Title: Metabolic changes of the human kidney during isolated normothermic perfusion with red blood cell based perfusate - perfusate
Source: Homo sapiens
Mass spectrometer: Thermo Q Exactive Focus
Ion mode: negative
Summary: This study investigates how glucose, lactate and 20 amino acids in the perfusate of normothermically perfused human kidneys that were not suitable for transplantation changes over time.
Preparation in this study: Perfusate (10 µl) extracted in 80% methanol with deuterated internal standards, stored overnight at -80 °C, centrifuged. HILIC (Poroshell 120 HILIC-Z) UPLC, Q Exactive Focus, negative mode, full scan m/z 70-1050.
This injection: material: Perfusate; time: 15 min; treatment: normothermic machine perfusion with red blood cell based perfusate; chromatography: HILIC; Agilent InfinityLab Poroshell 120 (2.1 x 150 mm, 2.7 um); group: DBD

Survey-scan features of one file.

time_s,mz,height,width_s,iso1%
71,315.136,4.3e4,4,-
72,158.956,7.8e4,73,-
72,397.205,3.3e4,4,-
72,96.986,7.8e4,6,-
72,289.075,2.0e5,4,13
73,369.174,3.0e5,4,19
73,178.880,2.1e5,3,-
73,180.879,7.8e4,3,-
73,181.917,5.2e4,4,-
73,206.942,2.9e5,74,-
73,179.918,1.2e5,4,-
73,332.083,5.7e4,71,-
73,147.004,3.9e4,65,-
73,134.080,3.7e4,69,-
73,148.906,3.7e4,4,-
74,210.088,1.5e5,73,-
74,695.310,1.6e5,18,37
74,236.096,3.6e4,3,-
75,238.077,3.0e5,5,22
75,241.144,7.1e4,4,-
76,91.022,1.0e5,2,-
76,388.155,5.4e4,5,-
76,239.085,4.3e4,4,-
77,357.067,1.7e5,16,21
78,91.022,2.5e5,5,-
78,194.093,6.6e4,72,-
78,376.073,5.5e4,4,-
78,103.040,4.6e4,71,-
79,452.072,7.6e4,5,45
79,136.863,4.6e4,7,-
79,161.935,4.3e4,20,-
79,227.014,3.8e4,8,-
79,283.085,3.5e4,5,-
79,413.200,3.3e4,2,-
79,239.158,3.3e4,4,-
79,163.113,1.4e5,3,-
79,166.993,1.0e5,13,-
80,285.065,9.3e4,5,-
80,360.047,3.7e4,5,-
80,193.123,3.6e4,5,-
80,161.097,5.8e4,3,-
80,152.986,5.0e4,3,-
80,180.956,3.4e4,67,-
81,141.011,1.7e5,11,-
81,165.979,3.9e4,4,-
82,242.013,8.8e4,3,-
82,378.052,7.7e4,9,-
82,243.009,2.1e5,3,-
82,213.124,1.0e5,5,-
83,153.103,1.8e5,5,-
83,195.139,4.5e4,3,-
83,240.132,3.8e4,3,-
83,96.986,8.1e4,15,-
84,127.001,6.2e4,67,-
84,259.137,3.6e4,3,-
84,445.200,3.2e4,3,-
85,242.176,2.9e5,14,-
85,211.046,1.4e5,8,-
85,331.263,1.3e5,7,-
85,159.869,5.0e4,17,-
85,207.012,4.1e4,3,-
85,200.859,3.8e4,6,-
85,337.311,3.7e4,2,-
85,526.090,3.6e4,2,-
86,180.878,6.7e4,8,-
86,423.220,4.5e4,1,-
86,403.158,4.0e4,2,-
86,221.104,2.2e5,75,-
86,226.061,2.0e5,7,24
86,417.322,1.7e5,12,-
86,371.120,1.6e5,16,34
86,250.144,6.3e4,22,-
86,376.073,6.3e4,3,-
86,357.103,5.2e4,4,-
86,234.976,3.9e4,31,-
86,265.181,3.3e4,12,-
86,139.016,3.2e4,5,-
86,242.038,1.5e5,7,-
86,524.111,6.7e4,5,-
86,164.091,5.8e4,70,-
86,304.034,5.7e4,2,-
86,243.179,5.2e4,11,-
86,433.102,5.0e4,4,-
86,161.072,4.5e4,69,-
86,390.228,4.3e4,2,-
86,185.996,3.7e4,8,-
86,197.118,3.7e4,8,-
86,528.070,3.5e4,8,-
87,399.220,2.0e5,5,20
87,450.093,1.0e5,4,38
87,433.084,1.0e5,8,-
87,445.139,7.2e4,8,-
87,287.044,6.8e4,3,-
87,242.061,5.8e4,5,-
87,317.071,4.2e4,4,-
87,213.023,3.8e4,8,-
87,365.231,3.7e4,2,-
87,281.124,9.8e4,4,-
87,446.085,8.9e4,18,-
87,117.919,4.6e4,6,-
87,140.009,3.9e4,13,-
87,233.154,1.8e5,29,-
87,169.834,1.2e5,18,-
87,163.113,1.1e5,8,-
87,189.003,8.5e4,14,-
87,156.012,4.6e4,70,-
88,205.087,3.1e5,7,-
88,448.064,2.0e5,6,-
88,343.266,2.0e5,5,-
88,432.087,1.5e5,11,-
88,316.074,1.4e5,8,-
88,196.903,1.3e5,5,-
88,297.280,1.1e5,5,-
88,208.106,1.0e5,7,-
88,181.036,9.3e4,5,-
88,137.072,8.4e4,71,-
88,415.146,6.2e4,15,-
88,522.082,5.7e4,4,-
88,237.149,4.5e4,3,-
88,182.995,4.4e4,2,-
88,123.056,3.1e5,73,-
88,212.002,2.4e5,5,-
88,246.075,2.3e5,3,-
88,365.267,2.0e5,6,-
88,243.035,1.1e5,9,-
88,391.072,9.1e4,6,-
88,159.075,6.7e4,73,-
88,226.024,5.1e4,3,-
88,363.251,1.4e5,6,40
88,192.911,1.3e5,14,-
88,100.933,1.3e5,11,-
88,381.173,1.2e5,2,-
88,242.055,1.2e5,14,-
88,585.487,1.1e5,4,-
88,316.890,1.0e5,5,-
88,119.947,9.0e4,18,-
88,367.246,8.5e4,3,-
88,92.034,5.3e4,69,-
88,394.867,5.3e4,5,-
88,523.294,4.7e4,2,-
88,385.235,4.2e4,3,-
89,299.080,3.1e5,7,-
89,387.097,2.8e5,7,-
89,449.312,2.1e5,5,-
89,389.290,1.9e5,12,-
89,193.087,1.7e5,8,-
89,325.238,1.6e5,5,-
89,167.836,1.5e5,5,-
89,324.051,1.2e5,5,-
89,341.249,1.2e5,4,-
89,397.368,1.2e5,3,-
89,519.299,1.0e5,3,-
89,119.061,1.0e5,76,-
89,523.330,1.0e5,3,-
89,267.054,9.9e4,16,-
89,521.315,9.0e4,4,-
89,270.088,8.0e4,13,-
89,152.035,7.9e4,4,-
89,362.196,6.6e4,3,-
89,463.095,6.2e4,6,-
89,206.163,6.0e4,15,-
89,206.090,5.6e4,2,-
89,333.131,5.0e4,12,-
89,299.043,3.1e5,7,-
89,126.905,2.8e5,22,-
89,383.189,2.0e5,3,-
89,230.012,1.7e5,7,-
89,447.296,1.7e5,5,-
89,357.937,1.5e5,5,-
89,449.061,1.5e5,5,-
89,388.097,1.4e5,4,-
89,289.075,1.4e5,11,-
89,169.050,1.3e5,10,-
89,367.212,1.2e5,8,-
89,207.139,1.2e5,15,-
89,317.036,1.1e5,4,-
89,431.032,1.1e5,4,-
89,319.151,1.0e5,5,-
89,367.358,9.8e4,4,-
89,282.994,7.6e4,3,-
89,171.831,7.0e4,13,-
89,330.918,7.0e4,4,-
89,350.076,6.6e4,6,-
89,209.118,6.2e4,6,-
89,561.488,2.7e5,3,32
89,445.084,2.6e5,17,-
89,567.535,2.5e5,3,49
89,355.158,2.5e5,2,-
89,559.472,2.4e5,3,40
89,339.253,2.3e5,4,-
89,240.064,2.2e5,5,-
89,495.299,1.6e5,3,-
89,295.264,1.4e5,5,-
89,411.384,1.3e5,5,-
89,357.013,1.3e5,6,-
89,433.011,1.3e5,3,-
89,161.108,1.2e5,74,-
89,521.082,1.1e5,6,-
89,449.043,1.1e5,4,-
89,160.954,1.1e5,73,-
89,481.425,1.0e5,2,-
89,583.472,9.9e4,3,-
89,226.181,9.1e4,6,-
89,235.120,8.5e4,73,-
89,223.134,7.8e4,9,-
89,441.394,7.8e4,3,-
89,339.926,7.4e4,4,-
89,319.240,7.0e4,3,-
89,191.108,6.6e4,7,-
89,433.066,5.7e4,5,-
89,409.368,5.2e4,3,-
90,380.032,2.0e5,4,-
90,445.281,1.7e5,3,-
90,318.228,1.5e5,4,-
90,361.235,1.3e5,3,-
90,125.061,1.3e5,5,-
90,239.201,1.2e5,3,-
90,361.286,1.2e5,2,-
90,569.318,1.2e5,3,-
90,227.997,1.2e5,3,-
90,188.986,1.2e5,19,-
90,286.202,1.1e5,5,-
90,358.992,1.1e5,4,-
90,349.204,8.6e4,2,-
90,279.613,7.8e4,1,-
90,344.244,7.8e4,3,-
90,150.009,7.4e4,9,-
90,568.333,6.4e4,3,-
90,317.054,2.7e5,4,-
90,358.241,2.4e5,2,-
90,536.626,2.1e5,2,-
90,375.024,2.1e5,6,-
90,542.318,1.8e5,2,-
90,216.880,1.8e5,2,-
90,509.457,1.4e5,3,-
90,497.278,1.2e5,2,-
90,275.201,1.2e5,3,-
90,454.051,1.1e5,7,-
90,557.455,9.3e4,2,-
90,507.030,7.8e4,4,-
90,131.061,7.2e4,6,-
90,74.033,6.1e4,17,-
90,534.610,2.5e5,2,-
90,420.418,2.5e5,2,-
90,249.186,2.3e5,3,-
90,251.202,1.8e5,2,-
90,349.352,1.7e5,2,-
90,137.024,1.6e5,3,-
90,537.633,1.4e5,2,-
90,389.093,1.2e5,6,-
90,494.437,1.0e5,1,-
90,211.097,9.9e4,9,-
90,533.455,9.4e4,2,-
90,186.077,9.1e4,17,-
90,270.399,8.9e4,2,-
90,532.592,8.6e4,1,-
90,285.028,7.2e4,8,-
90,415.321,7.0e4,2,-
90,301.005,3.1e5,4,-
90,313.238,2.9e5,2,-
90,495.405,2.4e5,2,-
90,335.222,2.2e5,2,-
90,302.984,2.1e5,2,-
90,309.172,1.8e5,9,-
90,247.170,1.6e5,1,-
90,377.003,1.6e5,3,-
90,299.369,1.5e5,2,-
90,573.451,1.4e5,2,-
90,173.082,1.3e5,2,-
90,302.241,1.3e5,4,-
90,138.019,1.2e5,21,-
90,335.367,1.2e5,2,-
90,397.331,1.0e5,4,-
90,258.152,1.0e5,2,-
90,155.071,1.0e5,4,-
90,541.455,9.4e4,2,-
90,135.045,8.2e4,4,-
90,173.072,8.1e4,25,-
90,439.999,8.0e4,3,-
90,182.009,7.5e4,3,-
91,145.050,3.1e5,2,-
91,447.348,2.9e5,2,-
91,465.358,2.5e5,2,-
91,449.363,2.5e5,2,-
91,399.348,2.4e5,2,-
91,226.006,2.4e5,5,-
91,425.363,2.1e5,2,-
91,356.171,2.1e5,2,-
91,244.137,1.8e5,2,-
91,178.880,1.8e5,19,-
91,222.314,1.8e5,2,-
91,287.222,1.7e5,4,-
91,239.165,1.7e5,1,-
91,167.107,1.7e5,3,-
91,319.227,1.7e5,2,-
91,211.134,1.7e5,7,-
91,183.139,1.6e5,2,-
91,439.343,1.5e5,2,-
91,312.379,1.5e5,2,-
91,517.389,1.5e5,2,-
91,521.421,1.4e5,2,-
91,575.467,1.4e5,2,-
91,577.483,1.3e5,2,-
91,267.196,1.3e5,2,-
91,491.374,1.3e5,2,-
91,195.139,1.2e5,3,-
91,397.479,1.1e5,2,-
91,141.128,1.1e5,2,-
91,185.082,1.1e5,6,-
91,249.113,1.1e5,2,-
91,483.369,1.1e5,2,-
91,308.060,1.0e5,13,-
91,451.342,1.0e5,2,-
91,421.331,9.9e4,2,-
91,143.072,9.8e4,4,-
91,447.133,9.4e4,2,-
91,369.300,9.3e4,2,-
91,317.211,9.1e4,1,-
91,555.153,8.9e4,12,-
91,419.315,8.0e4,2,-
91,285.170,7.9e4,2,-
91,221.154,7.9e4,2,-
91,205.124,7.6e4,2,-
91,259.191,7.5e4,2,-
91,113.926,7.2e4,20,-
91,435.347,6.7e4,2,-
91,201.149,2.9e5,2,-
91,246.117,2.9e5,2,-
91,243.196,2.7e5,2,-
91,537.415,2.6e5,2,43
91,329.232,2.2e5,3,-
91,463.342,1.7e5,2,-
91,287.082,1.6e5,12,-
91,493.389,1.6e5,2,-
91,519.405,1.3e5,2,-
91,343.212,1.2e5,2,-
91,173.118,1.1e5,4,-
91,254.622,1.1e5,2,-
91,155.108,1.0e5,2,-
91,327.217,9.1e4,1,-
91,427.378,8.3e4,3,-
91,473.363,8.2e4,2,-
91,167.057,8.1e4,12,-
91,229.144,8.1e4,2,-
91,306.013,8.0e4,6,-
91,315.181,7.5e4,3,-
91,309.205,7.0e4,3,-
91,143.061,2.7e5,2,-
91,406.021,1.6e5,4,-
91,591.461,1.6e5,2,46
91,288.074,1.5e5,12,-
92,145.114,2.9e5,4,-
92,183.015,1.3e5,14,-
92,416.156,9.9e4,3,-
92,309.156,9.3e4,4,-
92,75.009,9.1e4,7,-
92,344.028,4.7e4,3,-
92,239.096,1.4e5,4,-
92,146.908,1.6e5,13,-
92,185.045,9.0e4,18,-
92,168.050,6.0e4,14,-
92,226.066,4.7e4,10,-
92,315.041,3.5e4,5,-
93,143.062,2.5e5,2,-
93,143.154,2.0e5,4,-
93,151.042,1.3e5,5,-
93,227.041,1.2e5,14,-
93,348.104,7.6e4,13,-
93,288.083,3.4e4,3,-
93,108.996,2.7e5,21,-
93,364.056,6.2e4,15,-
93,98.972,6.0e4,8,-
93,152.035,4.8e4,20,-
93,111.000,3.6e4,4,-
93,123.902,1.9e5,21,-
93,213.124,5.4e4,13,-
94,370.060,1.1e5,14,-
94,236.971,1.0e5,19,-
94,96.976,7.9e4,9,-
94,125.900,6.2e4,4,-
94,76.970,4.4e4,10,-
94,196.902,3.8e4,7,-
94,133.050,3.0e5,18,-
94,183.934,1.3e5,18,-
94,143.060,1.2e5,3,-
94,114.019,4.2e4,17,-
94,272.062,4.1e4,7,-
94,156.944,3.4e4,6,-
94,179.918,1.3e5,11,-
94,99.006,1.2e5,15,-
94,428.102,8.9e4,14,-
94,148.907,6.5e4,11,-
94,173.009,5.4e4,14,-
94,284.919,3.2e4,3,-
95,232.979,4.5e4,17,-
95,201.077,4.1e4,17,-
95,392.042,4.0e4,9,-
95,123.027,3.7e4,13,-
95,247.990,1.4e5,13,-
95,121.039,1.1e5,30,-
